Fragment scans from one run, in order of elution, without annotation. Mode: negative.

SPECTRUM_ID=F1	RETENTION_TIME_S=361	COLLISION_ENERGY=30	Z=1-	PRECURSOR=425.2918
|mass|relative abundance|
|---:|---:|
|60.0587|17|
|61.9882|100|
|112.9868|21|
|127.9981|15|
|156.0458|18|
|179.8185|15|
|185.9777|15|
|218.9276|20|
|341.9046|17|
|349.2093|19|

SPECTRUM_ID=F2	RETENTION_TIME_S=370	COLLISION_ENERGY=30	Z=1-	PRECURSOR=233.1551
|mass|relative abundance|
|---:|---:|
|83.0507|2|
|96.9706|3|
|100.9269|1|
|112.9867|1|
|164.9581|1|
|233.1550|100|

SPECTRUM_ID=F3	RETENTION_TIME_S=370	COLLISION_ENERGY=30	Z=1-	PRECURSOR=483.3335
|mass|relative abundance|
|---:|---:|
|61.9883|34|
|63.8992|4|
|69.0358|22|
|69.0378|19|
|83.0508|5|
|111.0826|100|
|112.9865|5|
|173.0827|55|
|229.1086|20|
|247.1189|32|
|253.2177|99|
|254.2208|6|
|306.3396|5|
|338.9874|5|

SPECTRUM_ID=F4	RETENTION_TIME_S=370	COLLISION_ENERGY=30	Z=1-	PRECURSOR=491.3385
|mass|relative abundance|
|---:|---:|
|61.9882|71|
|68.9957|11|
|69.0332|100|
|70.9674|11|
|90.9928|11|
|122.9123|13|
|145.8283|13|
|146.0735|11|
|150.8913|12|
|289.0084|13|
|428.7662|12|

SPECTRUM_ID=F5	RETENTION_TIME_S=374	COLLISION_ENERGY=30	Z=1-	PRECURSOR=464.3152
|mass|relative abundance|
|---:|---:|
|61.9882|11|
|63.0738|1|
|69.0692|6|
|69.0712|5|
|78.9594|10|
|140.0128|24|
|163.9265|1|
|200.8984|1|
|221.0911|1|
|403.2626|17|
|464.3152|100|

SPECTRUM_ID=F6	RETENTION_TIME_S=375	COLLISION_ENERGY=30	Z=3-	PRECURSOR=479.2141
|mass|relative abundance|
|---:|---:|
|146.3440|70|
|146.6152|68|
|171.8528|72|
|195.9279|78|
|222.6907|77|
|259.0877|73|
|371.9893|70|
|926.7993|87|
|1241.1328|100|
|1371.8264|90|

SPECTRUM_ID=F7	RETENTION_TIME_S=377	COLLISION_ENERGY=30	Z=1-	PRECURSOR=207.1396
|mass|relative abundance|
|---:|---:|
|61.9882|6|
|103.9213|6|
|118.9942|9|
|162.9838|44|
|163.0046|6|
|166.9932|3|
|207.1396|100|

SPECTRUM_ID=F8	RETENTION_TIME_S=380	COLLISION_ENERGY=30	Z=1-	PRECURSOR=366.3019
|mass|relative abundance|
|---:|---:|
|61.9882|21|
|69.0794|13|
|130.0883|100|
|322.3117|6|
|366.3020|35|

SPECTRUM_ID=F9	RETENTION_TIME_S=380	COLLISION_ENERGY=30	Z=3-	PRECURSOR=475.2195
|mass|relative abundance|
|---:|---:|
|112.9865|100|
|115.9218|63|
|214.9542|56|
|227.3792|50|
|232.1056|56|
|458.9277|70|
|467.9994|54|
|634.4871|57|
|691.3074|57|
|701.5939|58|
|901.6303|77|
|970.5873|66|
|1101.5942|60|
|1113.0076|61|

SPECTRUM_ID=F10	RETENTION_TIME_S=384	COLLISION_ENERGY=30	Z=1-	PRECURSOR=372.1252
|mass|relative abundance|
|---:|---:|
|87.0096|4|
|99.9269|76|
|115.9218|100|
|116.9296|41|
|144.9247|22|
|315.1272|4|
|327.1272|40|

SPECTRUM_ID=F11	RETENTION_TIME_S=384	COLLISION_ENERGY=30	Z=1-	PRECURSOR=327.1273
|mass|relative abundance|
|---:|---:|
|61.9882|4|
|87.0095|7|
|99.9269|61|
|115.9218|35|
|116.9296|100|
|146.9397|11|
|174.9568|5|
|191.9472|4|
|242.9865|6|
|315.1269|8|
|327.1274|63|

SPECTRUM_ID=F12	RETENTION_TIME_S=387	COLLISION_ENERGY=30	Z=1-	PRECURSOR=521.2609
|mass|relative abundance|
|---:|---:|
|61.9882|25|
|68.9164|100|
|68.9185|65|
|74.9632|10|
|77.9047|14|
|96.9833|12|
|102.9768|11|
|107.9781|12|
|115.9217|14|
|275.1748|11|
|429.7795|12|

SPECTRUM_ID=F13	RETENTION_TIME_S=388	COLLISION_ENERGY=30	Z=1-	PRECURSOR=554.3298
|mass|relative abundance|
|---:|---:|
|61.9882|54|
|66.9093|4|
|99.9268|8|
|115.9216|6|
|116.9296|59|
|173.0457|5|
|220.9384|5|
|327.1273|100|
|364.2453|4|
|369.3845|5|
|422.9416|4|
|433.8965|5|
|494.5357|4|

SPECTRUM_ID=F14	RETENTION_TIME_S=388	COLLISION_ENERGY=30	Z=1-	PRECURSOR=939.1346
|mass|relative abundance|
|---:|---:|
|98.0385|90|
|119.0415|85|
|194.2328|83|
|301.1787|81|
|344.1132|100|
|369.0082|99|
|417.2269|94|
|463.3838|90|
|504.2377|90|

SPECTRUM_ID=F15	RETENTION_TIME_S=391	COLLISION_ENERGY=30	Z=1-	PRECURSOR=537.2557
|mass|relative abundance|
|---:|---:|
|61.9882|100|
|73.9847|42|
|188.0483|41|
|204.0311|48|
|236.9361|42|
|269.9355|46|
|281.7464|42|
|290.9337|45|
|451.8982|53|
|477.3471|66|
|495.4635|47|

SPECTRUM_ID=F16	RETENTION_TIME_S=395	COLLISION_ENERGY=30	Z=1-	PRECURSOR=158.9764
|mass|relative abundance|
|---:|---:|
|97.0669|9|
|115.9218|100|
|116.9219|4|

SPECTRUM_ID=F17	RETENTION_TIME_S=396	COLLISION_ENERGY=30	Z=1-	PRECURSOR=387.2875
|mass|relative abundance|
|---:|---:|
|61.9883|41|
|87.0094|10|
|143.0722|11|
|158.9520|100|

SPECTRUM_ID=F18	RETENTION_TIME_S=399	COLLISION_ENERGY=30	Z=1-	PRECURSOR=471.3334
|mass|relative abundance|
|---:|---:|
|61.9883|16|
|125.0982|100|
|187.0984|52|
|227.2022|78|
|243.1241|12|
|261.1342|19|

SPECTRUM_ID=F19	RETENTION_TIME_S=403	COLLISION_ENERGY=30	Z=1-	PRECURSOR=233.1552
|mass|relative abundance|
|---:|---:|
|83.0507|2|
|96.9706|3|
|100.9270|1|
|112.9867|1|
|116.9220|1|
|164.9578|1|
|233.1551|100|

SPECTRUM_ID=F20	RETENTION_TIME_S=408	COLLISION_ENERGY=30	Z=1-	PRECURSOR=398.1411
|mass|relative abundance|
|---:|---:|
|61.9882|19|
|99.9269|70|
|115.9218|100|
|116.9296|32|
|144.9245|17|
|353.1428|47|

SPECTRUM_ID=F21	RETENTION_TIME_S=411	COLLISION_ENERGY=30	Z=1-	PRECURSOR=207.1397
|mass|relative abundance|
|---:|---:|
|61.9883|6|
|69.0670|6|
|69.0690|2|
|103.9213|5|
|118.9941|8|
|139.0021|2|
|162.9838|40|
|163.0046|7|
|166.9934|2|
|186.9996|3|
|207.1396|100|

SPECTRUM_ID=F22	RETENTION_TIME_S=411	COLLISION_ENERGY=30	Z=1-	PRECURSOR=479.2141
|mass|relative abundance|
|---:|---:|
|57.0344|11|
|61.9883|100|
|69.0651|77|
|69.9126|9|
|99.0461|8|
|311.3222|8|

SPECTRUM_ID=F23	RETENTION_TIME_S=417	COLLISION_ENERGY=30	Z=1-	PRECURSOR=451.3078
|mass|relative abundance|
|---:|---:|
|55.9336|8|
|59.0136|10|
|61.9882|100|
|62.8863|7|
|70.0953|9|
|117.9416|8|
|259.1487|9|
|289.2544|10|
|295.6899|9|
|451.3042|20|

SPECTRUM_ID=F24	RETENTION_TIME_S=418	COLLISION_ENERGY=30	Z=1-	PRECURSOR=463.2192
|mass|relative abundance|
|---:|---:|
|61.9882|100|
|87.0094|18|
|95.0511|22|
|108.1394|18|
|112.9867|20|
|159.0768|16|
|241.2179|27|
|257.1402|22|
|273.1350|23|
|303.1096|16|
|325.0303|18|
|381.4560|18|
|381.9942|18|
|401.1155|20|

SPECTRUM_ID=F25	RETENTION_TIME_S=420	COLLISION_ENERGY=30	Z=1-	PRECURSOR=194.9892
|mass|relative abundance|
|---:|---:|
|92.9298|8|
|130.9936|100|

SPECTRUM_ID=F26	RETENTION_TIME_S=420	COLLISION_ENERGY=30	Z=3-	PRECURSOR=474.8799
|mass|relative abundance|
|---:|---:|
|112.9868|100|
|135.5650|54|
|136.6500|49|
|150.6749|46|
|167.5289|50|
|216.6360|46|
|240.5766|49|
|282.5332|52|
|338.1592|48|
|523.1152|52|
|545.3281|52|
|842.9504|57|
|942.4281|58|
|1374.8523|65|

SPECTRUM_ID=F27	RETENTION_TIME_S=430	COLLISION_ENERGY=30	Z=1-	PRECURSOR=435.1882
|mass|relative abundance|
|---:|---:|
|61.9882|100|
|66.0066|19|
|76.9512|19|
|87.0093|37|
|160.8719|17|
|164.1518|18|
|191.8579|20|
|403.7078|20|
|430.4181|20|

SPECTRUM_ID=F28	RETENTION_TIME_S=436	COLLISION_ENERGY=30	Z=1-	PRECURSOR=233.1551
|mass|relative abundance|
|---:|---:|
|83.0507|2|
|96.9707|3|
|100.9269|1|
|112.9866|1|
|116.9220|1|
|164.9578|1|
|233.1551|100|

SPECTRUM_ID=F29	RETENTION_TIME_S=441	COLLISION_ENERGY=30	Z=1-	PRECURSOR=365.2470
|mass|relative abundance|
|---:|---:|
|56.0542|9|
|61.9882|66|
|69.0368|100|
|87.0093|14|
|120.0641|10|
|175.8783|10|
|221.0035|13|
|224.1166|8|
|224.8195|11|
|241.0090|11|

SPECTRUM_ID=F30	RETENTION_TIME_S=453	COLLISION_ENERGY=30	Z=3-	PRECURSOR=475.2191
|mass|relative abundance|
|---:|---:|
|99.0464|47|
|99.8572|44|
|112.9866|100|
|227.0263|43|
|336.4967|44|
|338.9305|43|
|347.2350|48|
|361.3386|46|
|405.9994|44|
|448.4492|43|
|481.7367|52|
|580.5132|51|
|624.0191|48|
|686.1041|44|

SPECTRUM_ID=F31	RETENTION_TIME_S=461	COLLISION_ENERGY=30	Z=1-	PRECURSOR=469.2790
|mass|relative abundance|
|---:|---:|
|61.9883|100|
|112.9866|76|
|198.8828|15|
|226.8657|19|
|241.2165|18|
|284.9949|20|
|303.0312|16|
|305.0020|23|
|315.3387|14|
|325.0094|15|
|329.1648|14|
|363.7943|16|
|411.6674|16|
|446.6528|16|

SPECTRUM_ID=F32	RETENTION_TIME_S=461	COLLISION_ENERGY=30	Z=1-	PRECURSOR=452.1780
|mass|relative abundance|
|---:|---:|
|61.9882|100|
|112.9867|10|

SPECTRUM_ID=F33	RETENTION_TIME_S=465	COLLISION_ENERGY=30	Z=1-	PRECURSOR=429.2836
|mass|relative abundance|
|---:|---:|
|61.9883|22|
|87.0093|39|
|99.0098|100|
|112.9867|37|
|141.0645|20|
|217.9831|18|
|350.2495|23|
|385.4198|22|

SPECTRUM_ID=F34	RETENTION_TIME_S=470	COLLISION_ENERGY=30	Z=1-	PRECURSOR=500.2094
|mass|relative abundance|
|---:|---:|
|61.9882|100|
|72.0851|24|
|104.9290|27|
|115.9218|36|
|141.1410|24|
|190.1935|23|
|190.9655|46|
|228.8074|27|
|286.1678|27|
|360.6544|27|
|383.1896|39|
|432.0746|25|

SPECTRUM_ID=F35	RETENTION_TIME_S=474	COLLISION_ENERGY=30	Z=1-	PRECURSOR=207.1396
|mass|relative abundance|
|---:|---:|
|61.9882|5|
|68.9502|8|
|87.0095|2|
|103.9213|5|
|118.9940|11|
|139.0024|2|
|160.9483|3|
|162.9839|39|
|163.0047|5|
|186.9999|3|
|207.1397|100|

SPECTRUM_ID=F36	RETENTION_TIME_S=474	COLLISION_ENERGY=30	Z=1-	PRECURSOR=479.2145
|mass|relative abundance|
|---:|---:|
|61.9882|100|
|63.9801|10|
|69.0381|82|
|69.0401|32|
|87.0095|9|
|95.9918|9|
|96.9785|9|
|148.0613|9|
|220.8696|10|
|241.2462|9|
|407.1193|9|
|457.2819|11|
|462.4493|12|
|470.6593|12|

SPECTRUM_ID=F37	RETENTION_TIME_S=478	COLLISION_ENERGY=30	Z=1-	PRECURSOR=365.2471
|mass|relative abundance|
|---:|---:|
|61.0123|14|
|61.9882|100|
|73.9461|16|
|87.0093|18|
|99.0461|22|
|112.9865|22|
|121.1412|14|
|241.0087|26|
|245.9325|15|

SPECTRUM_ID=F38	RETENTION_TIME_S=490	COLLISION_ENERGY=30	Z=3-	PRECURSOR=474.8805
|mass|relative abundance|
|---:|---:|
|112.9869|99|
|173.1527|65|
|190.9655|100|
|207.9899|67|
|280.4077|64|
|349.1215|71|
|357.1755|71|
|468.5377|68|
|503.0184|68|
|876.6314|81|
|929.3993|83|
|1072.3013|71|
|1154.1605|75|
|1201.6862|74|

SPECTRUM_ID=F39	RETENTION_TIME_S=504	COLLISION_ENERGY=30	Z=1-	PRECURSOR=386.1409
|mass|relative abundance|
|---:|---:|
|61.9882|28|
|64.0531|17|
|66.0873|15|
|87.0094|28|
|92.9289|15|
|99.9269|92|
|112.9868|39|
|115.9217|100|
|116.9297|28|
|168.0297|16|
|178.8296|17|
|197.9932|17|
|246.0644|15|
|341.1430|29|

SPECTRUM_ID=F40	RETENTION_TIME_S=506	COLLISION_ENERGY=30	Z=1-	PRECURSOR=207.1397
|mass|relative abundance|
|---:|---:|
|61.9883|5|
|103.9213|4|
|118.9941|8|
|160.9481|3|
|162.9838|40|
|163.0049|6|
|186.9996|3|
|207.1396|100|

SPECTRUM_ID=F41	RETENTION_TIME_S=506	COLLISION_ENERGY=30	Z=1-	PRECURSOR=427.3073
|mass|relative abundance|
|---:|---:|
|61.9883|13|
|112.9868|6|
|184.9511|15|
|381.1700|6|
|383.2957|100|
|384.2994|5|

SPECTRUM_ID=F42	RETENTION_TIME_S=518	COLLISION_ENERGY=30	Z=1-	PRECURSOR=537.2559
|mass|relative abundance|
|---:|---:|
|61.9882|17|
|68.9498|100|
|87.0093|9|
|112.9865|13|
|115.9457|10|
|278.6969|9|
|325.2818|9|
|349.9607|9|
|356.3350|10|
|358.7389|9|
|402.2318|10|

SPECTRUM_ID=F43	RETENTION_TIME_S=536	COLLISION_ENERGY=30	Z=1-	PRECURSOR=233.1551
|mass|relative abundance|
|---:|---:|
|83.0508|1|
|96.9706|2|
|164.9579|1|
|186.9474|1|
|233.1551|100|

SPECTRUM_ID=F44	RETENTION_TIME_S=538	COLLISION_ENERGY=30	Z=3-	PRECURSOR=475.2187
|mass|relative abundance|
|---:|---:|
|106.4293|26|
|112.9866|100|
|152.7793|27|
|288.9058|27|
|307.9253|25|
|423.7166|26|
|465.5255|25|
|833.9305|30|
|845.3754|34|
|1135.1368|33|
|1138.2439|32|
|1273.2321|30|
|1278.6628|29|
|1417.0160|32|

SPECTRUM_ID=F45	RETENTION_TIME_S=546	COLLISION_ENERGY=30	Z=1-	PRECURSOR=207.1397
|mass|relative abundance|
|---:|---:|
|61.9882|4|
|87.9258|3|
|103.9213|5|
|118.9940|12|
|160.9414|3|
|160.9479|3|
|162.9838|45|
|163.0050|7|
|186.9997|3|
|207.1396|100|

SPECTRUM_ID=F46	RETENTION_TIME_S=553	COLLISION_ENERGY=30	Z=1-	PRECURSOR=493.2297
|mass|relative abundance|
|---:|---:|
|61.9883|50|
|69.0368|100|
|69.0388|31|
|78.9594|52|
|87.0094|21|
|99.0461|14|
|143.1411|13|
|165.0642|12|
|208.8699|13|
|224.0698|56|
|286.2459|12|
|345.9921|13|
|479.0125|14|

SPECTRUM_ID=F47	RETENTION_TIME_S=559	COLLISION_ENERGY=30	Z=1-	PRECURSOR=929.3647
|mass|relative abundance|
|---:|---:|
|78.9594|100|
|119.0459|16|
|131.9522|14|
|229.1308|12|
|231.7690|13|
|485.2267|16|
|571.1666|20|
|686.5060|16|
|901.3653|24|
|924.8149|17|

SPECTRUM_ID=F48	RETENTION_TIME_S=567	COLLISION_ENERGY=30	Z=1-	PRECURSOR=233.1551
|mass|relative abundance|
|---:|---:|
|83.0507|2|
|96.9706|3|
|99.9269|1|
|100.9270|2|
|115.9218|1|
|116.9219|2|
|117.9299|1|
|145.9246|1|
|164.9580|1|
|186.9474|1|
|188.9432|1|
|233.1551|100|

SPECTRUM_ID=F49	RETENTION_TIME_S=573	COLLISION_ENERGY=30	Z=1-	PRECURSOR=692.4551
|mass|relative abundance|
|---:|---:|
|61.9882|15|
|80.9979|7|
|125.0983|71|
|137.0324|8|
|201.1141|87|
|227.8856|9|
|249.8425|6|
|255.8405|6|
|273.9404|6|
|283.2643|100|
|301.6703|6|
|321.7631|7|
|397.4529|6|
|575.2927|7|

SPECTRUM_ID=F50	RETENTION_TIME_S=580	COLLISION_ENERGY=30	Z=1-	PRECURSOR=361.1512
|mass|relative abundance|
|---:|---:|
|61.9882|44|
|68.9248|100|
|87.0094|56|
|99.0462|55|
|104.8751|10|
|140.9499|11|
|169.0171|8|

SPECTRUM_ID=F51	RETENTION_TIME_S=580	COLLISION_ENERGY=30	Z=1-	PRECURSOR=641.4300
|mass|relative abundance|
|---:|---:|
|61.9884|14|
|68.1024|10|
|125.0982|100|
|187.0983|78|
|222.2440|9|
|227.2023|60|
|243.1245|11|
|258.2565|9|
|261.1349|47|
|282.9214|9|
|431.2293|18|
|471.3311|12|
|494.9216|11|
|506.2422|12|

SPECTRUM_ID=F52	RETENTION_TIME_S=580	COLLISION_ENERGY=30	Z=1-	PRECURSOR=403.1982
|mass|relative abundance|
|---:|---:|
|61.9882|73|
|68.9958|14|
|87.0093|100|
|99.0461|15|
|112.9868|76|
|113.9989|12|
|143.0724|20|
|145.0515|14|
|205.9247|12|
|241.2697|12|
|255.9184|11|
|358.1609|14|

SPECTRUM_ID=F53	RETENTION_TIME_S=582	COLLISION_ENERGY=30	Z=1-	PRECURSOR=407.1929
|mass|relative abundance|
|---:|---:|
|61.9883|100|
|80.0107|11|
|87.0094|21|
|108.8452|10|
|113.0617|15|
|146.9393|16|
|190.9289|18|
|195.8464|10|
|273.1081|10|
|366.0079|11|
|407.1917|12|

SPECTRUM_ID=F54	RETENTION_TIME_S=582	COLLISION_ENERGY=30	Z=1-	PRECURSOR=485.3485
|mass|relative abundance|
|---:|---:|
|61.9882|14|
|69.0562|36|
|79.9577|14|
|111.0826|100|
|112.9868|7|
|173.0827|45|
|229.1083|16|
|235.9554|16|
|247.1189|33|
|253.0290|13|
|255.2330|63|
|377.0369|15|

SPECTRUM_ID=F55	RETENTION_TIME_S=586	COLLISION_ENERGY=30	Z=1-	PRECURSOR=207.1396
|mass|relative abundance|
|---:|---:|
|61.9882|4|
|103.9213|4|
|118.9941|11|
|162.9838|47|
|163.0046|5|
|166.9935|3|
|187.0002|3|
|207.1396|100|

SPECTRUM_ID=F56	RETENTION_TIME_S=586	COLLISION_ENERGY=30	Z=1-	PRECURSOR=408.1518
|mass|relative abundance|
|---:|---:|
|61.9882|100|

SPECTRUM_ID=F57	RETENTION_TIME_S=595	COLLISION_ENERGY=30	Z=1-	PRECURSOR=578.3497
|mass|relative abundance|
|---:|---:|
|61.9882|100|
|70.0027|5|
|70.9699|7|
|70.9715|8|
|75.9952|5|
|97.0306|5|
|136.8680|7|
|546.3743|6|
|552.0034|6|

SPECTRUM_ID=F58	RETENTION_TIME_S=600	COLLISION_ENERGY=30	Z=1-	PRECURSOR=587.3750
|mass|relative abundance|
|---:|---:|
|57.0344|7|
|61.9882|12|
|130.0343|15|
|146.0833|27|
|147.0608|9|
|217.1198|9|
|247.9445|7|
|277.1229|100|
|281.2488|12|
|455.7452|7|
|519.8109|7|
|531.3297|7|
|531.4327|8|
|550.2421|7|

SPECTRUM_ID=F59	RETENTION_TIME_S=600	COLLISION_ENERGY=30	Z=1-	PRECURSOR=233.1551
|mass|relative abundance|
|---:|---:|
|83.0507|2|
|96.9706|3|
|112.9866|1|
|116.9218|1|
|164.9579|1|
|233.1550|100|

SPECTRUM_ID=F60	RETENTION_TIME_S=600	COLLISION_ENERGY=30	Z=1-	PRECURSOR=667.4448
|mass|relative abundance|
|---:|---:|
|61.9883|13|
|125.0982|92|
|187.0983|100|
|243.1237|45|
|253.2176|72|
|261.1346|44|
|355.7480|11|
|372.7656|13|
|394.1285|11|
|397.1450|11|
|431.2281|18|
|447.3044|11|
|452.5353|12|
|512.3375|11|

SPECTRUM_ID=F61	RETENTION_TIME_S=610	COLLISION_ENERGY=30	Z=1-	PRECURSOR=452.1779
|mass|relative abundance|
|---:|---:|
|61.9882|100|
|94.9606|6|
|112.9866|11|
|119.9687|5|
|140.0647|5|
|167.8742|5|
|175.0225|5|
|186.9967|5|
|200.9840|5|
|370.3268|5|
|388.0749|5|

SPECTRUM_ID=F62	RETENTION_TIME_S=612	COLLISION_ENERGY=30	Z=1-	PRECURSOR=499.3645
|mass|relative abundance|
|---:|---:|
|61.9883|12|
|69.0259|22|
|112.9868|10|
|125.0982|100|
|187.0984|54|
|243.1237|13|
|255.2332|97|
|261.1341|32|

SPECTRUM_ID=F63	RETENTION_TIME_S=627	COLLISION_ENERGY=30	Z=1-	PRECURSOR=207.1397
|mass|relative abundance|
|---:|---:|
|61.9882|4|
|69.0738|7|
|69.0759|3|
|103.9213|6|
|118.9940|10|
|123.9471|2|
|162.9838|49|
|163.0048|7|
|186.9997|3|
|207.1397|100|

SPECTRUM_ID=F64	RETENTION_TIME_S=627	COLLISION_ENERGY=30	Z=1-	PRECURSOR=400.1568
|mass|relative abundance|
|---:|---:|
|61.9882|15|
|69.0876|28|
|69.0894|100|
|75.9330|12|
|87.0094|17|
|99.9268|22|
|112.9866|30|
|115.9216|59|
|116.9296|13|
|306.7690|12|
|339.7104|13|
|340.6698|17|
|357.2152|13|
|371.7162|14|

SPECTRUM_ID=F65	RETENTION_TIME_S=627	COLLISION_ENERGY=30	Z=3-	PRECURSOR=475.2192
|mass|relative abundance|
|---:|---:|
|98.5988|17|
|99.0464|33|
|105.2730|18|
|109.8151|16|
|112.3193|20|
|112.9867|100|
|160.0706|16|
|164.7566|18|
|201.0055|18|
|246.6254|18|
|643.6877|22|
|696.8262|19|
|846.3511|24|
|1316.7487|21|

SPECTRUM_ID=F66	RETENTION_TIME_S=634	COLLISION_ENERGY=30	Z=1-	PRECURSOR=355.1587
|mass|relative abundance|
|---:|---:|
|61.9882|6|
|87.0094|5|
|99.9269|43|
|115.9218|35|
|116.9296|100|
|231.0054|5|
|311.1688|4|
|343.1586|10|
|355.1587|80|

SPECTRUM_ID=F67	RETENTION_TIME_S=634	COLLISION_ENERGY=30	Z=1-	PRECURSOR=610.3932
|mass|relative abundance|
|---:|---:|
|56.9072|11|
|61.9883|100|
|84.1150|12|
|116.9295|23|
|213.2708|12|
|216.1855|12|
|355.1583|97|
|359.1553|12|
|452.7761|15|
|493.5166|12|
|553.4282|12|

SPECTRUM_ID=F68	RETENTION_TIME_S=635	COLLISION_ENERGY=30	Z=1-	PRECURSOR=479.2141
|mass|relative abundance|
|---:|---:|
|50.0488|5|
|61.9882|100|
|69.0719|11|
|69.0740|41|
|70.9092|5|
|92.0010|5|
|97.0670|9|
|99.0461|10|
|106.0598|5|
|120.8886|5|
|153.8047|5|
|209.1452|5|
|212.2017|6|
|222.7401|5|

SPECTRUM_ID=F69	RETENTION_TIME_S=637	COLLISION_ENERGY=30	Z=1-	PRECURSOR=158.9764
|mass|relative abundance|
|---:|---:|
|57.0344|10|
|97.0305|13|
|97.0669|28|
|101.0254|8|
|102.9898|5|
|115.0775|9|
|115.9218|100|
|116.9219|4|
|130.9846|18|

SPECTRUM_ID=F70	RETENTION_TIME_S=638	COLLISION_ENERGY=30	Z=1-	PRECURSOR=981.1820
|mass|relative abundance|
|---:|---:|
|92.9450|68|
|107.8853|91|
|108.8937|80|
|116.8646|72|
|130.0206|100|
|171.1733|64|
|205.7722|71|
|218.7839|80|
|740.1442|82|
|810.9093|85|
|905.0652|93|

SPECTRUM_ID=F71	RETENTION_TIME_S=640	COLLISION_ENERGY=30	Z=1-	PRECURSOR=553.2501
|mass|relative abundance|
|---:|---:|
|57.0344|51|
|61.9173|20|
|61.9883|100|
|70.9954|21|
|99.0462|44|
|150.0697|19|
|153.9903|19|
|272.1667|21|
|364.2149|20|
|499.2959|23|
|513.3003|21|
|539.9454|20|

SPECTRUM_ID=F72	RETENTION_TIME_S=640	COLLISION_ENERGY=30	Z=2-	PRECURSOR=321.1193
|mass|relative abundance|
|---:|---:|
|57.0344|11|
|59.0137|12|
|61.9883|95|
|69.9007|13|
|71.0140|6|
|87.0094|20|
|97.0669|12|
|97.2610|5|
|113.0619|10|
|236.9964|9|
|255.2332|100|
|256.2366|14|
|275.1503|24|
|277.1429|5|

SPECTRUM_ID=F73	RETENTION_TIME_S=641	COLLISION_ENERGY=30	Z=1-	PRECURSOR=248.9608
|mass|relative abundance|
|---:|---:|
|61.9882|7|
|99.9269|10|
|112.9867|100|
|115.9218|6|

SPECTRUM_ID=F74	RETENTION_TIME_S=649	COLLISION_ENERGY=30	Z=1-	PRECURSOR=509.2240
|mass|relative abundance|
|---:|---:|
|61.9882|100|
|69.0284|13|
|84.0288|15|
|85.9543|13|
|107.1421|15|
|149.9225|15|
|156.8761|13|
|158.1656|12|
|158.2004|13|
|276.2221|14|
|285.1781|16|
|328.1215|15|
|391.1395|15|
|412.0214|14|

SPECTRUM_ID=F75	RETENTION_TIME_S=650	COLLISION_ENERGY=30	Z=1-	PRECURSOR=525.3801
|mass|relative abundance|
|---:|---:|
|61.9882|51|
|125.0982|100|
|187.0983|60|
|243.1237|14|
|261.1347|26|
|281.2487|91|

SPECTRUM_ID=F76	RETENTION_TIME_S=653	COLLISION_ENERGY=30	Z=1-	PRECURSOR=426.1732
|mass|relative abundance|
|---:|---:|
|61.9882|86|
|83.9538|11|
|99.9269|100|
|115.9218|85|
|116.9294|18|
|122.9976|10|
|249.2077|12|
|338.2021|18|
|381.1736|17|

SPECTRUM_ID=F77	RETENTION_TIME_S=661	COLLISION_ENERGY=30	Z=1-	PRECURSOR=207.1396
|mass|relative abundance|
|---:|---:|
|61.9882|6|
|103.9212|5|
|118.9941|10|
|139.0023|4|
|143.0135|2|
|159.8609|3|
|162.9838|38|
|163.0048|7|
|166.9936|3|
|186.9997|3|
|207.1396|100|

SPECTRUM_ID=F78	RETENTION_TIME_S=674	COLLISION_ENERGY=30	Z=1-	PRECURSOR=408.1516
|mass|relative abundance|
|---:|---:|
|61.9882|100|

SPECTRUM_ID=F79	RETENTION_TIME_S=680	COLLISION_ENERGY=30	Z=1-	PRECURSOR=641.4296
|mass|relative abundance|
|---:|---:|
|61.9882|13|
|68.8841|86|
|97.0669|37|
|111.0826|85|
|125.0982|44|
|159.0672|36|
|173.0827|100|
|187.0984|40|
|229.1080|32|
|233.1033|13|
|243.1240|14|
|247.1190|40|
|255.2333|92|
|403.1975|45|

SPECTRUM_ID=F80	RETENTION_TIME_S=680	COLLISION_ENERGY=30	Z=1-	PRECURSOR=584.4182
|mass|relative abundance|
|---:|---:|
|61.9883|57|
|85.0449|7|
|99.0098|100|
|110.0585|8|
|148.8518|9|
|392.6602|9|
|430.2281|7|
|436.4358|8|

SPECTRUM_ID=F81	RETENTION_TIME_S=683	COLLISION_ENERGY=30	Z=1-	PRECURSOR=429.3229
|mass|relative abundance|
|---:|---:|
|52.9170|13|
|61.9883|27|
|68.9958|52|
|79.0051|14|
|79.9382|12|
|87.0093|25|
|112.9867|100|
|350.7716|12|
|357.9287|14|
|399.6523|13|
|416.9188|14|
|421.4873|12|

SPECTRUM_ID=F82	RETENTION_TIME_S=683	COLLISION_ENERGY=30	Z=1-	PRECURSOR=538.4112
|mass|relative abundance|
|---:|---:|
|61.9883|23|
|99.0098|100|

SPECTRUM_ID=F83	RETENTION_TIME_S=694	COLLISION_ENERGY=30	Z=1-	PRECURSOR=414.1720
|mass|relative abundance|
|---:|---:|
|87.0094|49|
|99.9269|50|
|112.9866|55|
|115.9218|100|
|193.0912|23|
|369.1750|27|

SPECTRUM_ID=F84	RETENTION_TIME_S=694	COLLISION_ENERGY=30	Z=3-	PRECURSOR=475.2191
|mass|relative abundance|
|---:|---:|
|106.1849|52|
|110.3917|52|
|112.9867|100|
|132.1778|51|
|135.3853|53|
|174.0087|55|
|192.7466|55|
|294.4009|50|
|301.8046|54|
|624.5532|64|
|993.8052|80|
|1098.9736|77|

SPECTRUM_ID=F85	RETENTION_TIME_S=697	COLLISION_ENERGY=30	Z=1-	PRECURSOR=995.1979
|mass|relative abundance|
|---:|---:|
|92.8937|78|
|95.9699|77|
|215.7922|86|
|409.3370|91|
|428.2885|97|
|515.5151|96|
|522.9279|87|
|627.2639|100|
|649.4456|94|
|674.1855|89|
|786.7949|83|

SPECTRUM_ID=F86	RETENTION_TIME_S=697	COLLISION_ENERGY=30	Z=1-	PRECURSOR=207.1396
|mass|relative abundance|
|---:|---:|
|61.9882|9|
|87.9259|3|
|103.9213|7|
|118.9942|10|
|139.0020|3|
|162.9838|41|
|163.0051|6|
|163.9296|3|
|166.9935|3|
|186.9998|4|
|207.1396|100|

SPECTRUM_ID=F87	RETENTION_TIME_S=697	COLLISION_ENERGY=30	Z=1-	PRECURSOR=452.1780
|mass|relative abundance|
|---:|---:|
|61.9882|100|
|68.9559|23|
|68.9579|13|
|112.9867|15|
|193.0546|5|
|195.0504|24|
|195.0587|5|

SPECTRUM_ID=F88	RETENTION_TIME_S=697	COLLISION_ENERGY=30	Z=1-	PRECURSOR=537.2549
|mass|relative abundance|
|---:|---:|
|61.9883|21|
|68.9538|100|
|82.8814|9|
|150.8130|8|
|207.2530|9|
|239.2756|10|
|299.8541|9|
|322.8681|9|
|352.2794|9|

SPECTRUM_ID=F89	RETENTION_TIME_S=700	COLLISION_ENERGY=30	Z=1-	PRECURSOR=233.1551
|mass|relative abundance|
|---:|---:|
|69.0436|1|
|69.0457|1|
|83.0508|2|
|96.9705|2|
|100.9269|1|
|115.9217|1|
|116.9219|1|
|164.9579|1|
|233.1550|100|

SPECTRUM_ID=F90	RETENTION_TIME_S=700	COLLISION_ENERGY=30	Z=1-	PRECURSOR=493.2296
|mass|relative abundance|
|---:|---:|
|50.9689|16|
|61.9882|100|
|78.1047|17|
|87.0095|18|
|111.9569|18|
|240.8105|19|
|364.1034|15|
|410.7587|15|

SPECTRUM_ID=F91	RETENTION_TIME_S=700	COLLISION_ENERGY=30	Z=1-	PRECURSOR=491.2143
|mass|relative abundance|
|---:|---:|
|57.0343|10|
|61.9882|75|
|69.0470|100|
|83.9553|9|
|99.0462|9|
|101.0256|10|
|112.9866|12|
|166.8163|10|
|173.0457|11|
|211.8308|9|
|317.1263|9|

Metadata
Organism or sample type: Homo sapiens
Mass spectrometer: Thermo Q Exactive Orbitrap
Preparation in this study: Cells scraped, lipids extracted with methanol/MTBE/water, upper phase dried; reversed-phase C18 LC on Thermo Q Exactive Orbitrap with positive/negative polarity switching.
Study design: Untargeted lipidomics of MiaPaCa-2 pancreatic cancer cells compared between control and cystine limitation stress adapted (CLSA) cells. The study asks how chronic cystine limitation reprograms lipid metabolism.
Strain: MiaPaCa-2
Material: pancreatic cancer cells
Extract: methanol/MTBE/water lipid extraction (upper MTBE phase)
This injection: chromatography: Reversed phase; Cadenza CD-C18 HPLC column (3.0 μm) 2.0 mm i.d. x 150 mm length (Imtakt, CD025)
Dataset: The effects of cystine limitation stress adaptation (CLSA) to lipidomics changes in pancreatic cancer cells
